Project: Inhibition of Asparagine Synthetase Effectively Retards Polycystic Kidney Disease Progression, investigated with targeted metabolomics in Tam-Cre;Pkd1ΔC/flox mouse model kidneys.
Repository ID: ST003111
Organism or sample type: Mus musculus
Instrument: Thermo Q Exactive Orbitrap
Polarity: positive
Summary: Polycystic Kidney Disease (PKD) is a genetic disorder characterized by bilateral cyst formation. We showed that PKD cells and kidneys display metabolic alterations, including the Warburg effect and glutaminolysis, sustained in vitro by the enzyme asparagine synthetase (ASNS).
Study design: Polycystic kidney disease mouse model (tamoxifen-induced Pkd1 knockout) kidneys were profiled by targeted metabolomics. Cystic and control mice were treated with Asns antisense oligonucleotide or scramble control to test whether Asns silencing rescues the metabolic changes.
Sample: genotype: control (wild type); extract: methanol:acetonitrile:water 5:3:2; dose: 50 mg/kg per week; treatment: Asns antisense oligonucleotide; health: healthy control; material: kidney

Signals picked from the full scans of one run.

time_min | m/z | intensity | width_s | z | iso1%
2.93 | 589.429 | 6.0e4 | 4 | - | -
2.93 | 101.071 | 9.4e5 | 3 | - | -
2.94 | 540.447 | 5.4e5 | 4 | 1 | 29
2.94 | 256.263 | 2.4e5 | 2 | 1 | 23
2.94 | 545.402 | 1.1e5 | 4 | 1 | 39
2.95 | 454.293 | 8.3e4 | 5 | - | -
2.96 | 496.421 | 9.9e5 | 4 | 1 | 27
2.96 | 501.376 | 3.1e5 | 4 | 1 | 32
2.96 | 716.552 | 9.8e4 | 2 | 1 | 51
2.97 | 452.395 | 9.5e5 | 4 | 1 | 29
2.97 | 457.350 | 7.2e5 | 4 | 1 | 26
2.97 | 408.368 | 1.2e6 | 4 | 1 | 26
2.97 | 391.342 | 2.3e5 | 4 | 1 | 27
2.97 | 738.507 | 1.9e5 | 16 | - | -
2.97 | 282.279 | 1.7e5 | 2 | 1 | 22
2.97 | 672.526 | 1.4e5 | 2 | 1 | 41
2.97 | 436.400 | 9.3e4 | 4 | 1 | 38
2.98 | 413.324 | 6.8e5 | 4 | 1 | 23
2.98 | 99.014 | 5.5e4 | 8 | - | -
2.99 | 364.342 | 5.9e5 | 4 | 1 | 21
2.99 | 369.297 | 5.5e5 | 4 | 1 | 22
2.99 | 628.500 | 2.5e5 | 2 | 1 | 29
2.99 | 347.316 | 1.2e5 | 4 | - | -
2.99 | 392.373 | 9.3e4 | 4 | - | -
2.99 | 633.455 | 5.4e4 | 1 | - | -
2.99 | 390.358 | 6.7e4 | 2 | - | -
3.00 | 325.271 | 6.8e4 | 2 | - | -
3.00 | 589.429 | 5.8e4 | 2 | - | -
3.01 | 330.246 | 1.2e6 | 3 | 1 | 20
3.01 | 584.473 | 2.7e5 | 2 | - | -
3.02 | 80.051 | 2.6e5 | 5 | - | -
3.02 | 110.071 | 1.5e6 | 15 | - | -
3.02 | 101.071 | 1.0e6 | 8 | - | -
3.02 | 123.079 | 9.6e5 | 6 | - | -
3.02 | 122.071 | 6.3e5 | 13 | 1 | 6
3.02 | 540.447 | 4.1e5 | 2 | 1 | 30
3.02 | 100.063 | 2.6e5 | 5 | - | -
3.02 | 96.056 | 2.1e5 | 8 | - | -
3.02 | 154.097 | 1.2e5 | 15 | - | -
3.02 | 545.403 | 1.2e5 | 2 | - | -
3.03 | 97.076 | 1.2e6 | 5 | - | -
3.03 | 111.092 | 8.8e5 | 14 | - | -
3.03 | 112.087 | 6.5e5 | 11 | - | -
3.03 | 137.082 | 1.2e5 | 14 | - | -
3.03 | 80.048 | 1.4e5 | 8 | - | -
3.04 | 496.421 | 4.0e5 | 2 | 1 | 31
3.04 | 501.376 | 1.7e5 | 2 | 1 | 32
3.04 | 228.196 | 1.1e5 | 2 | - | -
3.04 | 408.308 | 6.1e4 | 2 | - | -
3.04 | 628.754 | 5.7e4 | 2 | 3 | 91
3.05 | 354.337 | 8.5e4 | 2 | - | -
3.05 | 175.098 | 1.8e5 | 10 | - | -
3.06 | 226.180 | 1.6e5 | 2 | - | -
3.06 | 356.262 | 8.1e5 | 2 | 1 | 20
3.06 | 111.020 | 5.3e5 | 14 | - | -
3.06 | 71.060 | 9.2e4 | 6 | - | -
3.06 | 312.362 | 7.1e4 | 12 | - | -
3.06 | 599.403 | 6.3e4 | 2 | 3 | 65
3.06 | 597.751 | 6.1e4 | 2 | 3 | 119
3.06 | 100.040 | 2.1e5 | 6 | - | -
3.07 | 583.076 | 7.4e4 | 2 | 3 | 104
3.07 | 570.052 | 5.6e4 | 2 | 3 | 93
3.08 | 568.400 | 7.8e4 | 2 | 3 | 110
3.08 | 584.728 | 6.2e4 | 2 | 3 | 81
3.08 | 369.297 | 4.2e5 | 2 | - | -
3.08 | 364.342 | 3.3e5 | 2 | - | -
3.08 | 347.316 | 1.9e5 | 3 | 1 | 28
3.08 | 480.308 | 9.1e4 | 6 | - | -
3.08 | 621.099 | 7.2e4 | 2 | - | -
3.08 | 606.758 | 6.7e4 | 2 | - | -
3.09 | 796.526 | 9.2e4 | 19 | - | -
3.09 | 788.558 | 8.8e4 | 4 | 1 | 58
3.09 | 243.135 | 6.3e4 | 20 | - | -
3.09 | 140.068 | 6.2e4 | 2 | - | -
3.10 | 754.537 | 7.7e4 | 2 | - | -
3.10 | 814.572 | 1.1e6 | 3 | 1 | 57
3.10 | 780.552 | 9.2e5 | 3 | 1 | 50
3.10 | 782.568 | 6.2e5 | 3 | 1 | 49
3.10 | 756.552 | 6.2e5 | 3 | 1 | 49
3.10 | 832.583 | 5.8e5 | 3 | 1 | 47
3.10 | 806.568 | 3.3e5 | 3 | 1 | 50
3.10 | 852.552 | 1.9e5 | 3 | 1 | 52
3.10 | 856.583 | 1.9e5 | 3 | 1 | 44
3.10 | 840.588 | 1.7e5 | 2 | 1 | 60
3.10 | 790.573 | 1.5e5 | 2 | 1 | 56
3.10 | 826.536 | 7.6e4 | 2 | - | -
3.10 | 802.537 | 7.5e4 | 2 | - | -
3.10 | 830.546 | 6.0e4 | 6 | - | -
3.11 | 774.544 | 3.0e5 | 26 | 1 | 55
3.11 | 228.196 | 2.2e5 | 2 | 1 | 17
3.11 | 429.373 | 1.2e5 | 9 | - | -
3.11 | 226.180 | 1.1e5 | 2 | - | -
3.11 | 539.049 | 8.3e4 | 2 | 3 | 78
3.11 | 538.519 | 6.2e4 | 10 | - | -
3.11 | 591.748 | 6.2e4 | 2 | 3 | 100
3.11 | 554.059 | 5.9e4 | 2 | - | -
3.11 | 209.154 | 5.7e4 | 2 | - | -
3.11 | 408.308 | 5.7e4 | 1 | - | -
3.11 | 244.191 | 1.4e5 | 2 | - | -
3.11 | 541.036 | 8.1e4 | 2 | - | -
